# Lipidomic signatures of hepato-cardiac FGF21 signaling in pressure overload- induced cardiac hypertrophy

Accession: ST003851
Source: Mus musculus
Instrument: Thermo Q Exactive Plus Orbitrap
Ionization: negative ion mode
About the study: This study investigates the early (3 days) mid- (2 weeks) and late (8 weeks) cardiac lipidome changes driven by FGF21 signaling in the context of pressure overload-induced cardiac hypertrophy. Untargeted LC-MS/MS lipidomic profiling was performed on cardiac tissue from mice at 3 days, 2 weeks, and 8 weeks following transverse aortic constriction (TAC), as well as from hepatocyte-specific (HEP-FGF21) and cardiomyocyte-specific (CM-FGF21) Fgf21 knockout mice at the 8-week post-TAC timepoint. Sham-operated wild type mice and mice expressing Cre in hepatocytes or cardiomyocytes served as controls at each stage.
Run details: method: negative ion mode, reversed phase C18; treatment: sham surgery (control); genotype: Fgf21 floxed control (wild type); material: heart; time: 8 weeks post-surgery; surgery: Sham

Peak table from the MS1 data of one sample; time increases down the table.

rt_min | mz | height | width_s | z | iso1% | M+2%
13.50 | 212.910 | 6.2e4 | 20 | - | - | -
13.51 | 176.858 | 1.2e5 | 6 | - | - | -
13.51 | 218.877 | 9.9e4 | 11 | - | - | -
13.53 | 907.695 | 1.0e5 | 7 | - | - | -
13.53 | 230.988 | 6.8e4 | 11 | - | - | -
13.54 | 959.654 | 4.0e5 | 6 | 1 | 64 | 25
13.54 | 844.596 | 3.2e5 | 7 | - | - | -
13.54 | 993.607 | 1.6e5 | 6 | - | - | -
13.54 | 913.664 | 1.5e5 | 7 | 1 | 88 | -
13.54 | 401.006 | 9.7e4 | 23 | - | - | -
13.54 | 861.594 | 6.9e4 | 16 | - | - | -
13.54 | 726.637 | 6.6e4 | 6 | - | - | -
13.54 | 743.637 | 6.5e4 | 9 | - | - | -
13.56 | 835.648 | 3.3e5 | 6 | 1 | 60 | 30
13.56 | 877.703 | 3.1e5 | 5 | 1 | 63 | -
13.56 | 785.658 | 2.7e5 | 5 | 1 | 58 | -
13.56 | 994.607 | 2.0e5 | 6 | 1 | 61 | -
13.56 | 946.692 | 1.6e5 | 7 | 1 | 76 | -
13.56 | 731.623 | 9.6e4 | 5 | - | - | -
13.56 | 782.608 | 7.2e4 | 5 | - | - | -
13.56 | 710.651 | 6.6e4 | 6 | - | - | -
13.56 | 517.031 | 6.5e4 | 54 | - | - | -
13.56 | 591.048 | 6.3e4 | 9 | - | - | -
13.56 | 332.999 | 6.2e4 | 17 | - | - | -
13.56 | 527.015 | 6.1e4 | 31 | - | - | -
13.57 | 549.038 | 6.3e4 | 23 | - | - | -
13.59 | 874.655 | 1.1e5 | 9 | 1 | 56 | -
13.59 | 920.676 | 8.9e4 | 7 | - | - | -
13.60 | 751.567 | 2.9e5 | 4 | 1 | 44 | -
13.62 | 176.858 | 1.4e5 | 5 | - | - | -
13.62 | 661.032 | 6.7e4 | 26 | - | - | -
13.64 | 230.988 | 6.7e4 | 7 | - | - | -
13.64 | 1024.739 | 6.6e4 | 6 | 1 | 99 | -
13.65 | 710.631 | 4.6e5 | 5 | 1 | 43 | -
13.65 | 186.887 | 2.2e5 | 69 | - | - | -
13.65 | 824.613 | 1.2e5 | 9 | - | - | -
13.65 | 301.012 | 6.7e4 | 25 | - | - | -
13.65 | 1189.768 | 6.2e4 | 7 | - | - | -
13.67 | 727.621 | 2.1e5 | 3 | 1 | 45 | -
13.67 | 218.877 | 1.2e5 | 7 | - | - | -
13.67 | 254.006 | 6.6e4 | 13 | - | - | -
13.68 | 678.605 | 3.4e5 | 4 | - | - | -
13.68 | 245.903 | 1.7e5 | 14 | - | - | -
13.68 | 723.579 | 1.0e5 | 6 | - | - | -
13.70 | 766.567 | 1.7e5 | 3 | - | - | -
13.70 | 740.642 | 1.2e5 | 3 | - | - | -
13.70 | 319.003 | 8.3e4 | 48 | - | - | -
13.70 | 236.979 | 6.2e4 | 23 | - | - | -
13.71 | 247.892 | 4.2e5 | 15 | - | - | -
13.71 | 846.660 | 2.7e5 | 11 | 1 | 61 | -
13.71 | 808.624 | 2.0e5 | 3 | 1 | 56 | -
13.71 | 210.848 | 1.4e5 | 3 | - | - | -
13.71 | 176.858 | 1.3e5 | 4 | - | - | -
13.71 | 170.832 | 8.1e4 | 11 | - | - | -
13.71 | 180.972 | 7.9e4 | 14 | - | - | -
13.71 | 341.885 | 6.6e4 | 6 | - | - | -
13.71 | 268.986 | 6.5e4 | 40 | - | - | -
13.72 | 684.616 | 4.0e5 | 5 | 1 | 45 | -
13.72 | 640.589 | 1.8e5 | 3 | - | - | -
13.72 | 330.858 | 1.6e5 | 17 | - | - | -
13.72 | 701.606 | 1.5e5 | 6 | 1 | 47 | -
13.72 | 219.875 | 1.5e5 | 13 | - | - | -
13.72 | 289.012 | 7.0e4 | 40 | - | - | -
13.72 | 798.593 | 6.1e4 | 5 | - | - | -
13.74 | 859.664 | 2.3e5 | 3 | - | - | -
13.74 | 956.651 | 1.1e5 | 3 | - | - | -
13.74 | 230.988 | 6.1e4 | 8 | - | - | -
13.75 | 336.856 | 3.2e5 | 17 | - | - | -
13.75 | 171.884 | 2.6e5 | 13 | - | - | -
13.75 | 832.625 | 2.1e5 | 5 | 1 | 65 | -
13.75 | 874.700 | 2.0e5 | 3 | - | - | -
13.75 | 197.851 | 1.8e5 | 12 | - | - | -
13.75 | 190.858 | 1.3e5 | 12 | - | - | -
13.75 | 192.855 | 9.9e4 | 10 | - | - | -
13.75 | 173.881 | 9.2e4 | 12 | - | - | -
13.75 | 202.856 | 6.3e4 | 15 | - | - | -
13.75 | 168.835 | 6.1e4 | 11 | - | - | -
13.76 | 217.878 | 4.6e5 | 13 | - | - | -
13.76 | 334.856 | 2.1e5 | 65 | - | - | -
13.76 | 195.854 | 1.4e5 | 12 | - | - | -
13.76 | 714.626 | 1.3e5 | 3 | - | - | -
13.76 | 922.692 | 6.6e4 | 6 | - | - | -
13.77 | 199.850 | 3.2e5 | 13 | - | - | -
13.77 | 333.857 | 1.9e5 | 17 | - | - | -
13.77 | 218.877 | 1.2e5 | 6 | - | - | -
13.77 | 1055.734 | 7.9e4 | 3 | - | - | -
13.77 | 304.866 | 7.2e4 | 81 | - | - | -
13.79 | 847.693 | 3.0e5 | 6 | 1 | 46 | -
13.79 | 806.608 | 2.7e5 | 4 | 1 | 47 | -
13.79 | 792.583 | 2.4e5 | 3 | - | - | -
13.79 | 836.618 | 1.4e5 | 3 | - | - | -
13.79 | 962.687 | 1.3e5 | 6 | - | - | -
13.79 | 900.671 | 1.0e5 | 7 | 1 | 56 | -
13.79 | 177.888 | 7.2e4 | 31 | - | - | -
13.79 | 197.807 | 6.9e4 | 12 | - | - | -
13.80 | 247.899 | 6.4e4 | 12 | - | - | -
13.80 | 633.037 | 6.4e4 | 22 | - | - | -
13.82 | 242.906 | 3.4e5 | 63 | - | - | -
13.82 | 885.708 | 1.6e5 | 5 | 1 | 76 | -
13.82 | 335.857 | 1.4e5 | 65 | - | - | -
13.82 | 323.014 | 1.3e5 | 26 | - | - | -
13.82 | 198.864 | 1.2e5 | 11 | - | - | -
13.82 | 247.824 | 7.2e4 | 16 | - | - | -
13.82 | 245.004 | 6.6e4 | 24 | - | - | -
13.82 | 445.032 | 6.4e4 | 36 | - | - | -
13.83 | 176.858 | 1.8e5 | 10 | - | - | -
13.83 | 751.610 | 1.6e5 | 3 | - | - | -
13.83 | 230.988 | 8.9e4 | 8 | - | - | -
13.83 | 216.853 | 8.5e4 | 73 | - | - | -
13.83 | 601.031 | 7.2e4 | 350 | - | - | -
13.83 | 619.042 | 6.9e4 | 22 | - | - | -
13.84 | 849.664 | 3.4e5 | 5 | 1 | 50 | -
13.84 | 758.608 | 2.9e5 | 7 | 1 | 53 | -
13.84 | 799.674 | 2.5e5 | 5 | 1 | 36 | -
13.84 | 860.592 | 2.5e5 | 6 | 1 | 31 | -
13.84 | 927.680 | 1.8e5 | 6 | 1 | 50 | -
13.84 | 1008.622 | 1.5e5 | 7 | 1 | 75 | -
13.84 | 742.633 | 1.3e5 | 7 | 1 | 48 | -
13.84 | 898.692 | 1.0e5 | 4 | - | - | -
13.84 | 321.018 | 9.0e4 | 126 | - | - | -
13.84 | 212.997 | 8.3e4 | 31 | - | - | -
13.84 | 264.991 | 6.8e4 | 121 | - | - | -
13.84 | 747.610 | 6.1e4 | 4 | - | - | -
13.86 | 973.670 | 3.3e5 | 7 | 1 | 64 | 33
13.86 | 186.998 | 1.6e5 | 24 | - | - | -
13.86 | 889.675 | 1.1e5 | 10 | - | - | -
13.86 | 1007.623 | 1.0e5 | 7 | - | - | -
13.86 | 1139.879 | 7.1e4 | 5 | - | - | -
13.86 | 844.597 | 6.7e4 | 8 | - | - | -
13.86 | 467.034 | 6.3e4 | 25 | - | - | -
13.86 | 298.996 | 6.1e4 | 19 | - | - | -
13.87 | 808.624 | 1.9e5 | 5 | 1 | 47 | -
13.87 | 799.660 | 1.4e5 | 7 | - | - | -
13.87 | 862.655 | 1.1e5 | 7 | - | - | -
13.87 | 369.036 | 7.1e4 | 62 | - | - | -
13.87 | 1125.863 | 7.0e4 | 4 | - | - | -
13.87 | 367.021 | 6.7e4 | 49 | - | - | -
13.88 | 1100.771 | 1.2e5 | 5 | 1 | 69 | -
13.88 | 308.998 | 6.9e4 | 23 | - | - | -
13.90 | 749.589 | 3.4e5 | 4 | 1 | 53 | -
13.90 | 874.634 | 1.3e5 | 4 | - | - | -
13.90 | 782.608 | 1.2e5 | 6 | 1 | 75 | -
13.92 | 888.671 | 2.3e5 | 12 | - | - | -
13.92 | 1000.739 | 1.5e5 | 5 | 1 | 73 | -
13.93 | 347.014 | 6.6e4 | 5 | - | - | -
13.95 | 1026.755 | 1.2e5 | 6 | 1 | 61 | -
13.96 | 682.592 | 3.4e5 | 3 | - | - | -
13.96 | 176.858 | 1.4e5 | 4 | - | - | -
13.96 | 250.995 | 1.3e5 | 66 | - | - | -
13.96 | 214.993 | 9.2e4 | 71 | - | - | -
13.96 | 176.997 | 8.6e4 | 62 | - | - | -
13.96 | 232.930 | 7.3e4 | 47 | - | - | -
13.96 | 230.988 | 7.1e4 | 9 | - | - | -
13.96 | 938.687 | 6.7e4 | 6 | - | - | -
13.96 | 575.053 | 6.7e4 | 22 | - | - | -
13.96 | 509.024 | 6.5e4 | 13 | - | - | -
13.97 | 754.657 | 1.9e5 | 5 | - | - | -
13.97 | 724.647 | 1.1e5 | 3 | - | - | -
13.97 | 746.615 | 9.7e4 | 25 | - | - | -
13.97 | 172.889 | 8.5e4 | 86 | - | - | -
13.97 | 289.011 | 8.4e4 | 6 | - | - | -
13.97 | 222.999 | 8.2e4 | 107 | - | - | -
13.97 | 455.014 | 7.8e4 | 46 | - | - | -
13.97 | 527.035 | 7.0e4 | 67 | - | - | -
13.97 | 435.028 | 7.0e4 | 12 | - | - | -
13.97 | 509.044 | 6.8e4 | 42 | - | - | -
13.97 | 152.885 | 6.7e4 | 25 | - | - | -
13.97 | 417.017 | 6.7e4 | 40 | - | - | -
13.97 | 397.011 | 6.2e4 | 28 | - | - | -
13.99 | 656.576 | 4.5e5 | 4 | 1 | 41 | -
13.99 | 203.940 | 3.1e5 | 87 | - | - | -
13.99 | 698.631 | 2.4e5 | 5 | 1 | 54 | -
13.99 | 1007.734 | 2.3e5 | 4 | 1 | 58 | -
13.99 | 715.621 | 1.0e5 | 4 | - | - | -
13.99 | 784.624 | 9.4e4 | 4 | - | - | -
13.99 | 220.984 | 7.9e4 | 260 | - | - | -
13.99 | 421.012 | 7.2e4 | 28 | - | - | -
13.99 | 481.030 | 6.4e4 | 13 | - | - | -
13.99 | 549.038 | 6.4e4 | 7 | - | - | -
14.00 | 198.941 | 4.9e5 | 85 | - | - | -
14.00 | 326.188 | 4.4e5 | 59 | - | - | -
14.00 | 206.942 | 3.0e5 | 84 | - | - | -
14.00 | 1011.873 | 9.8e4 | 5 | 1 | 66 | -
14.00 | 301.012 | 9.7e4 | 19 | - | - | -
14.00 | 224.998 | 6.5e4 | 20 | - | - | -
14.00 | 389.006 | 6.3e4 | 16 | - | - | -
14.00 | 160.888 | 6.2e4 | 21 | - | - | -
14.02 | 873.680 | 2.1e5 | 3 | - | - | -
14.02 | 234.929 | 1.3e5 | 47 | - | - | -
14.02 | 332.856 | 1.2e5 | 45 | - | - | -
14.02 | 1076.771 | 8.6e4 | 3 | 1 | 79 | -
14.03 | 800.619 | 1.5e5 | 5 | 1 | 51 | -
14.03 | 218.877 | 1.3e5 | 18 | - | - | -
14.03 | 176.858 | 1.3e5 | 6 | - | - | -
14.04 | 242.823 | 2.0e5 | 75 | - | - | -
14.04 | 728.642 | 1.3e5 | 4 | 1 | 53 | -
14.04 | 745.632 | 1.2e5 | 3 | - | - | -
14.04 | 842.620 | 7.3e4 | 3 | - | - | -
14.04 | 266.151 | 7.0e4 | 32 | - | - | -
14.04 | 180.889 | 6.7e4 | 81 | - | - | -
